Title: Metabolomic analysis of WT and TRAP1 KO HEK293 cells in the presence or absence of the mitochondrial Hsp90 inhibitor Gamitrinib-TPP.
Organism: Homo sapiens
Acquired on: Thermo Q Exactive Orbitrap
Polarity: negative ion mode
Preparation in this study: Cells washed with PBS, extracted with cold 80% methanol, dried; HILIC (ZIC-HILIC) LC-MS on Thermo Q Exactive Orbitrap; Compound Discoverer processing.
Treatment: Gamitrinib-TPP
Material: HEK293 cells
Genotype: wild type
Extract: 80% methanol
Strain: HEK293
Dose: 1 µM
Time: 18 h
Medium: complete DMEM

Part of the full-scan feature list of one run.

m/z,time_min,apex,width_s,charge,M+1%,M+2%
489.077,14.33,6.9e5,13,1,17,5
141.017,14.39,4.6e6,103,-,-,-
275.089,14.39,5.7e5,13,1,12,-
303.084,14.41,1.1e7,14,1,12,2
96.970,14.41,4.7e6,12,-,-,-
401.061,14.41,2.1e6,14,1,12,3
285.073,14.41,1.9e6,13,1,12,2
461.028,14.41,4.1e5,13,-,-,-
89.025,14.44,3.5e6,14,-,-,-
87.020,14.48,5.1e5,375,-,-,-
261.073,14.52,4.4e6,12,1,9,1
141.017,14.54,4.6e6,28,-,-,-
96.960,14.54,2.3e6,5,-,-,-
168.981,14.54,8.5e5,16,1,4,5
247.057,14.57,1.2e6,13,1,10,-
401.051,14.57,4.3e5,9,1,15,-
322.930,14.61,4.0e5,24,-,-,-
88.988,14.63,1.3e6,26,1,3,-
78.959,14.63,8.8e5,8,-,-,-
96.970,14.65,4.2e6,30,-,-,-
244.953,14.65,1.6e6,22,-,-,-
252.915,14.65,9.2e5,21,-,-,-
166.975,14.72,4.8e6,20,1,3,-
216.910,14.72,8.0e5,12,-,-,-
176.927,14.72,6.0e5,12,-,-,-
216.919,14.72,4.1e5,18,-,-,-
96.960,14.74,1.1e7,18,-,-,-
194.928,14.74,6.6e6,11,1,0,9
264.943,14.74,4.2e6,12,1,3,5
174.938,14.74,3.0e6,18,-,-,-
194.937,14.74,1.1e6,17,-,-,-
78.959,14.74,9.4e5,16,-,-,-
98.956,14.74,5.2e5,18,-,-,-
270.926,14.85,1.9e6,25,-,-,-
348.903,14.85,7.5e5,25,-,-,-
482.962,14.85,6.8e5,20,1,12,4
138.971,14.87,7.5e5,18,-,-,-
251.962,14.90,3.9e5,20,2,21,-
135.945,14.96,5.4e5,16,-,-,-
234.914,14.98,1.1e6,20,-,-,-
254.913,14.98,4.1e5,24,-,-,-
174.947,15.01,4.1e6,78,-,-,-
252.924,15.01,2.1e6,78,-,-,-
127.015,15.01,8.6e5,9,-,-,-
330.902,15.01,7.5e5,17,1,15,9
312.891,15.01,6.3e5,18,-,-,-
96.970,15.09,3.5e6,9,-,-,-
166.994,15.09,1.1e6,53,-,-,-
423.126,15.09,3.8e5,14,1,17,-
191.020,15.25,3.9e7,25,1,7,1
155.002,15.25,4.1e6,67,-,-,-
96.970,15.25,3.4e6,5,-,-,-
173.009,15.25,1.5e6,16,1,7,-
111.009,15.25,1.2e6,25,1,5,-
129.020,15.25,6.9e5,18,1,5,-
372.971,15.25,6.2e5,24,1,14,-
294.994,15.25,4.5e5,33,-,-,-
127.015,15.29,8.9e5,37,-,-,-
89.025,15.31,3.5e6,9,-,-,-
89.025,15.36,3.6e6,16,-,-,-
96.970,15.51,3.1e6,12,-,-,-
304.079,15.64,1.3e6,14,1,11,31
94.981,15.73,5.2e5,367,-,-,-
89.025,15.80,3.5e6,8,-,-,-
166.994,15.86,1.1e6,11,-,-,-
127.015,15.95,9.4e5,21,-,-,-
240.516,16.04,4.0e5,14,-,-,-
248.024,16.32,4.4e6,25,1,9,5
204.034,16.32,2.0e6,29,-,-,-
155.002,16.39,4.3e6,142,-,-,-
89.025,16.39,3.7e6,64,-,-,-
145.098,16.45,5.1e6,29,1,8,1
227.102,16.45,4.8e5,30,-,-,-
208.935,16.48,1.2e6,68,-,-,-
319.064,16.50,1.0e6,32,1,10,-
210.932,16.50,5.0e5,72,-,-,-
173.958,16.56,5.2e5,212,-,-,-
127.015,16.70,9.4e5,132,-,-,-
236.016,16.93,7.3e5,15,2,15,-
255.108,16.95,4.4e5,27,1,10,-
173.104,16.98,3.5e6,27,1,7,-
89.025,17.26,3.6e6,12,-,-,-
116.929,17.30,1.4e6,117,-,-,-
141.017,17.34,5.6e6,149,-,-,-
89.025,17.34,3.6e6,8,-,-,-
194.906,17.37,5.6e6,69,-,-,-
272.884,17.37,1.3e6,64,-,-,-
195.906,17.37,9.1e5,69,-,-,-
320.063,17.45,1.7e7,17,1,12,2
302.052,17.45,4.6e6,17,1,12,2
342.045,17.47,8.3e5,17,1,11,-
89.025,17.50,3.3e6,5,-,-,-
166.994,17.50,1.1e6,95,-,-,-
89.025,17.56,3.4e6,5,-,-,-
166.994,17.61,1.1e6,13,-,-,-
89.025,17.74,3.3e6,8,-,-,-
89.025,17.80,3.6e6,15,-,-,-
112.937,17.80,7.2e5,18,-,-,-
154.948,17.83,3.8e5,12,-,-,-
114.020,17.94,6.1e5,94,-,-,-
